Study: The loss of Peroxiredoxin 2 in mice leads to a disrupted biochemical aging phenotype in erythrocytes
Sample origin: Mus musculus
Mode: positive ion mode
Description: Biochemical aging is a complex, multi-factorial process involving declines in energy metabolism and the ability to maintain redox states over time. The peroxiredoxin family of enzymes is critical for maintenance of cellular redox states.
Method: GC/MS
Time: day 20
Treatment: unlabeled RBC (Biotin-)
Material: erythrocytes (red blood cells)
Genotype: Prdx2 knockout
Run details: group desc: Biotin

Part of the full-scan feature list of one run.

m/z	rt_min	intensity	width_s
68.9	9.30	9.7e4	2
70.1	9.30	9.3e4	1
115.1	9.30	9.1e4	1
119.2	9.30	8.9e4	2
106.1	9.30	6.4e4	1
281.3	9.31	1.2e5	1
130.8	9.34	9.6e4	2
220.5	9.34	6.9e4	2
72.2	9.34	2.4e5	2
206.3	9.34	1.4e5	2
170.0	9.34	7.7e4	1
204.2	9.34	6.7e4	1
261.2	9.35	2.7e5	1
145.1	9.35	2.3e5	1
55.2	9.35	1.8e5	1
291.6	9.35	1.7e5	2
275.4	9.35	1.7e5	2
203.2	9.35	1.6e5	2
129.0	9.35	1.5e5	1
146.7	9.35	1.5e5	3
161.0	9.35	1.4e5	2
71.2	9.35	1.2e5	1
76.1	9.35	1.2e5	2
128.1	9.35	1.2e5	1
205.2	9.35	1.2e5	2
149.1	9.35	1.1e5	2
191.2	9.35	1.0e5	1
133.0	9.35	9.7e4	2
91.0	9.35	9.6e4	1
127.0	9.35	8.6e4	1
177.1	9.35	8.0e4	2
141.1	9.35	7.9e4	1
273.8	9.35	7.3e4	1
193.1	9.35	6.5e4	1
165.0	9.35	2.2e5	2
189.1	9.35	1.9e5	1
77.1	9.35	1.8e5	3
71.6	9.35	1.4e5	2
131.1	9.35	1.3e5	2
119.1	9.35	1.3e5	1
105.2	9.35	1.2e5	1
115.1	9.35	1.2e5	2
161.1	9.35	1.0e5	1
146.2	9.35	8.8e4	2
290.9	9.35	8.3e4	1
56.3	9.35	7.6e4	2
130.2	9.35	7.0e4	2
93.2	9.35	6.7e4	1
165.2	9.35	1.3e5	1
117.1	9.35	8.4e4	2
80.9	9.35	7.5e4	1
179.2	9.35	6.6e4	2
208.0	9.38	1.2e5	4
209.1	9.40	1.1e5	1
319.3	9.40	7.5e4	1
74.1	9.41	1.4e5	1
100.1	9.41	1.0e5	1
218.2	9.41	7.4e4	1
102.2	9.41	6.5e4	2
156.2	9.42	3.2e5	2
230.2	9.42	8.1e4	1
130.3	9.42	6.8e4	2
72.1	9.42	7.5e4	4
206.6	9.42	2.1e5	2
128.0	9.45	1.6e5	1
72.4	9.45	1.2e5	4
260.2	9.46	2.6e5	1
217.2	9.46	1.6e5	1
129.0	9.46	9.5e4	1
55.1	9.46	9.3e4	1
218.1	9.46	6.6e4	1
261.3	9.46	8.8e4	2
129.0	9.50	6.9e4	1
204.5	9.51	6.5e4	1
59.1	9.52	7.6e4	2
133.2	9.54	1.1e5	1
320.1	9.55	8.4e4	2
315.9	9.55	1.1e5	2
116.1	9.55	9.0e4	1
117.0	9.55	8.0e4	2
226.0	9.56	2.9e5	2
318.2	9.56	2.8e5	1
146.3	9.56	2.6e5	1
139.3	9.56	2.5e5	1
131.1	9.56	2.3e5	1
133.1	9.56	2.2e5	1
217.1	9.56	2.2e5	1
319.2	9.56	2.1e5	1
218.2	9.56	2.0e5	1
345.2	9.56	1.8e5	1
316.5	9.56	1.5e5	1
113.1	9.56	1.5e5	1
132.1	9.56	1.4e5	1
329.3	9.56	1.3e5	1
225.0	9.56	1.2e5	1
304.2	9.56	1.2e5	1
230.2	9.56	1.1e5	1
76.0	9.56	1.1e5	1
115.1	9.56	1.0e5	1
214.2	9.56	9.7e4	1
224.5	9.56	9.6e4	2
260.1	9.56	8.8e4	2
190.2	9.56	8.7e4	1
170.1	9.56	7.6e4	1
191.1	9.56	7.4e4	7
221.1	9.56	6.9e4	1
419.3	9.56	6.5e4	1
299.2	9.56	6.4e4	1
153.9	9.56	6.4e4	2
188.2	9.56	3.2e5	1
145.9	9.56	2.7e5	2
138.8	9.56	2.5e5	1
202.1	9.56	2.0e5	1
200.1	9.56	1.8e5	1
154.4	9.56	1.8e5	1
157.0	9.56	1.7e5	2
100.0	9.56	1.6e5	1
59.1	9.56	1.6e5	1
225.5	9.56	1.5e5	2
201.3	9.56	1.5e5	2
189.2	9.56	1.4e5	1
344.3	9.56	1.3e5	1
301.3	9.56	1.2e5	1
172.2	9.56	1.1e5	1
112.1	9.56	1.1e5	1
101.1	9.56	9.2e4	1
145.0	9.56	8.3e4	2
231.1	9.56	7.5e4	1
66.1	9.56	7.4e4	3
114.1	9.57	1.1e5	2
187.2	9.57	6.6e4	1
206.3	9.57	1.0e5	3
98.2	9.59	8.3e4	2
206.7	9.62	2.3e5	3
129.1	9.63	7.9e4	1
72.3	9.65	9.1e4	3
146.3	9.66	8.1e4	2
149.2	9.68	7.3e4	1
243.3	9.71	3.0e5	2
187.2	9.71	2.4e5	1
134.1	9.71	2.2e5	1
226.8	9.71	2.1e5	1
171.1	9.71	1.5e5	1
127.4	9.71	1.5e5	2
198.7	9.71	1.2e5	1
80.1	9.71	1.2e5	1
257.3	9.71	9.7e4	2
188.3	9.71	8.7e4	2
141.3	9.71	7.1e4	2
67.1	9.71	3.5e5	1
143.1	9.71	3.3e5	1
83.0	9.71	3.1e5	1
144.0	9.71	3.0e5	1
159.2	9.71	3.0e5	1
98.1	9.71	3.0e5	1
59.1	9.71	2.9e5	1
114.9	9.71	2.4e5	2
269.4	9.71	2.3e5	2
89.1	9.71	2.3e5	1
185.1	9.71	2.3e5	1
84.1	9.71	2.2e5	1
58.1	9.71	2.0e5	1
99.1	9.71	1.9e5	1
70.0	9.71	1.9e5	2
228.3	9.71	1.8e5	1
157.2	9.71	1.7e5	1
105.2	9.71	1.6e5	1
60.1	9.71	1.5e5	1
109.2	9.71	1.5e5	1
286.4	9.71	1.4e5	1
127.1	9.71	1.3e5	1
86.2	9.71	1.3e5	1
96.1	9.71	1.3e5	2
85.1	9.71	1.3e5	1
202.3	9.71	1.2e5	1
53.2	9.71	1.2e5	1
93.1	9.71	1.2e5	2
229.3	9.71	1.1e5	2
101.1	9.71	1.0e5	1
66.1	9.71	9.8e4	2
82.1	9.71	8.9e4	2
266.0	9.71	8.8e4	1
266.8	9.71	8.1e4	2
87.1	9.71	7.9e4	1
112.2	9.71	7.8e4	2
240.8	9.71	7.0e4	2
94.3	9.71	6.5e4	2
54.2	9.72	3.0e5	1
68.4	9.72	2.4e5	2
241.2	9.72	1.2e5	2
104.8	9.72	1.1e5	1
79.1	9.72	1.0e5	2
91.1	9.72	8.9e4	2
186.0	9.72	7.9e4	2
88.0	9.72	7.2e4	2
111.4	9.72	7.1e4	2
211.0	9.73	9.9e4	2
315.2	9.74	1.3e5	1
103.0	9.74	1.1e5	2
358.2	9.74	1.7e5	1
206.6	9.74	1.5e5	3
256.1	9.74	7.8e4	1
149.2	9.74	7.2e4	2
298.7	9.75	1.2e5	2
217.2	9.79	1.2e5	1
341.1	9.80	7.2e4	1
271.4	9.80	6.8e4	2
221.2	9.80	8.9e4	1
252.6	9.82	1.2e5	3
331.1	9.82	1.7e5	1
268.3	9.82	8.7e4	1
165.2	9.82	8.3e4	1
119.1	9.82	7.5e4	2
269.1	9.83	8.4e4	1
332.1	9.83	8.1e4	1
252.1	9.83	7.7e4	2
315.2	9.83	7.6e4	3
346.2	9.83	7.0e4	2
131.2	9.83	1.5e5	2
347.2	9.83	6.6e4	1
245.2	9.84	2.4e5	1
148.1	9.84	1.5e5	2
149.2	9.84	1.4e5	2
126.0	9.84	1.3e5	1
128.2	9.84	1.1e5	2
218.2	9.84	8.9e4	2
145.1	9.84	8.9e4	2
146.1	9.84	8.8e4	2
59.1	9.84	8.4e4	1
206.1	9.84	8.0e4	3
76.0	9.84	7.7e4	2
229.2	9.84	7.7e4	2
244.4	9.84	7.2e4	2
129.0	9.84	6.5e4	2
71.8	9.84	1.1e5	2
139.2	9.84	7.9e4	1
116.1	9.84	7.5e4	2
146.5	9.84	2.2e5	1
76.5	9.84	1.2e5	2
133.2	9.84	9.6e4	3
299.1	9.85	1.5e5	2
103.1	9.85	7.3e4	1
96.3	9.85	7.4e4	2
95.9	9.86	7.1e4	4
190.8	9.87	7.4e4	1
299.2	9.89	9.4e4	1
191.1	9.90	6.6e4	3
206.5	9.90	1.2e5	3
221.1	9.90	1.0e5	2
74.0	9.90	7.4e4	3
341.2	9.90	6.9e4	2
281.1	9.91	1.6e5	2
429.1	9.91	9.0e4	1
72.5	9.91	1.7e5	3
96.0	9.91	8.6e4	1
206.4	9.94	1.4e5	2
148.2	9.96	6.7e4	2
312.2	9.97	1.3e5	1
209.0	9.97	9.2e4	3
194.2	9.97	6.9e4	1
253.1	10.01	6.7e4	1
356.3	10.02	1.3e5	1
341.2	10.02	1.2e5	2
143.3	10.02	1.1e5	2
285.2	10.02	6.9e4	1
205.8	10.02	6.7e4	2
130.1	10.02	3.5e5	2
387.2	10.02	3.2e5	1
215.6	10.02	3.1e5	1
315.2	10.02	2.7e5	1
214.9	10.02	2.4e5	2
203.1	10.02	2.2e5	2
212.1	10.02	2.0e5	1
89.1	10.02	1.8e5	2
145.1	10.02	1.8e5	2
238.2	10.02	1.6e5	1
298.2	10.02	1.5e5	2
116.0	10.02	1.4e5	1
297.4	10.02	1.3e5	1
459.3	10.02	1.2e5	1
193.2	10.02	1.0e5	2
128.0	10.02	9.4e4	1
313.2	10.02	8.6e4	1
205.2	10.02	8.6e4	2
87.2	10.02	8.4e4	2
189.2	10.02	6.7e4	1
127.1	10.03	3.6e5	2
224.3	10.03	3.4e5	1
214.2	10.03	3.2e5	1
58.1	10.03	3.2e5	1
223.6	10.03	3.0e5	1
191.2	10.03	2.9e5	2
210.2	10.03	2.4e5	1
204.2	10.03	2.4e5	1
102.1	10.03	2.3e5	1
160.1	10.03	2.3e5	1
328.2	10.03	2.2e5	1
86.2	10.03	2.0e5	1
77.0	10.03	2.0e5	1
117.0	10.03	1.9e5	2
213.1	10.03	1.9e5	1
99.1	10.03	1.9e5	2
208.2	10.03	1.8e5	3
91.1	10.03	1.7e5	1
57.1	10.03	1.6e5	1
303.2	10.03	1.6e5	1
115.2	10.03	1.5e5	1
90.1	10.03	1.4e5	1
163.2	10.03	1.3e5	1
144.2	10.03	1.3e5	2
70.0	10.03	1.3e5	2
222.3	10.03	1.3e5	1
55.1	10.03	1.3e5	1
119.0	10.03	1.3e5	1
330.1	10.03	1.2e5	1
93.0	10.03	1.1e5	2
134.0	10.03	1.0e5	1
209.1	10.03	9.9e4	3
176.1	10.03	9.9e4	2
124.2	10.03	9.7e4	1
63.0	10.03	9.4e4	1
159.2	10.03	9.4e4	1
60.1	10.03	9.2e4	1
175.0	10.03	9.2e4	1
329.2	10.03	8.3e4	2
158.2	10.03	8.0e4	1
56.1	10.03	7.8e4	1
169.2	10.03	7.8e4	2
174.2	10.03	7.6e4	2
192.2	10.03	7.4e4	2
98.3	10.03	7.3e4	2
237.2	10.03	7.2e4	1
85.1	10.03	6.9e4	1
154.2	10.03	6.8e4	1
71.1	10.03	2.4e5	2
61.1	10.03	1.3e5	2
129.2	10.03	1.2e5	1
68.9	10.03	9.3e4	3
223.0	10.03	7.5e4	2
196.2	10.03	7.2e4	2
190.6	10.03	6.7e4	3
120.0	10.03	6.7e4	2
114.5	10.03	6.6e4	2
129.1	10.06	6.6e4	1
265.1	10.07	2.0e5	2
279.5	10.07	6.7e4	1
266.2	10.07	6.9e4	1
299.2	10.09	7.5e4	3
257.2	10.10	3.4e5	1
241.2	10.10	1.2e5	1
229.2	10.11	2.0e5	1
204.2	10.11	2.0e5	1
361.1	10.11	1.4e5	1
258.2	10.11	1.1e5	2
132.8	10.11	1.1e5	1
271.3	10.11	9.0e4	1
230.1	10.11	7.3e4	1
129.1	10.11	7.0e4	2
183.2	10.11	6.6e4	1
217.2	10.11	1.1e5	2
149.1	10.11	8.5e4	1
117.1	10.11	6.6e4	2
216.2	10.11	1.6e5	1
214.2	10.11	1.4e5	1
141.0	10.11	1.3e5	1
173.4	10.11	1.2e5	1
259.2	10.11	1.0e5	1
100.1	10.11	8.3e4	1
172.2	10.11	8.3e4	1
146.1	10.11	7.7e4	2
130.0	10.11	7.0e4	1
200.2	10.12	1.4e5	1
59.1	10.12	1.3e5	1
102.1	10.12	1.1e5	2
140.2	10.12	1.1e5	1
86.1	10.12	9.4e4	1
103.0	10.12	7.8e4	2
96.1	10.12	7.4e4	1
201.2	10.12	7.1e4	1
145.1	10.12	7.1e4	1
77.3	10.12	9.3e4	2
206.5	10.15	1.1e5	3
255.6	10.15	6.5e4	2
142.2	10.16	1.9e5	1
256.2	10.16	1.9e5	1
257.3	10.16	7.4e4	1
141.2	10.16	8.3e4	1
146.2	10.16	6.7e4	2
96.1	10.16	9.1e4	2
216.9	10.18	1.5e5	1
218.3	10.19	1.4e5	1
117.0	10.19	1.2e5	1
217.2	10.19	1.0e5	2
204.2	10.19	8.0e4	1
149.2	10.19	7.1e4	2
205.3	10.19	6.7e4	1
206.3	10.24	1.5e5	3
191.2	10.24	2.0e5	2
319.2	10.24	1.9e5	2
74.1	10.24	1.3e5	3
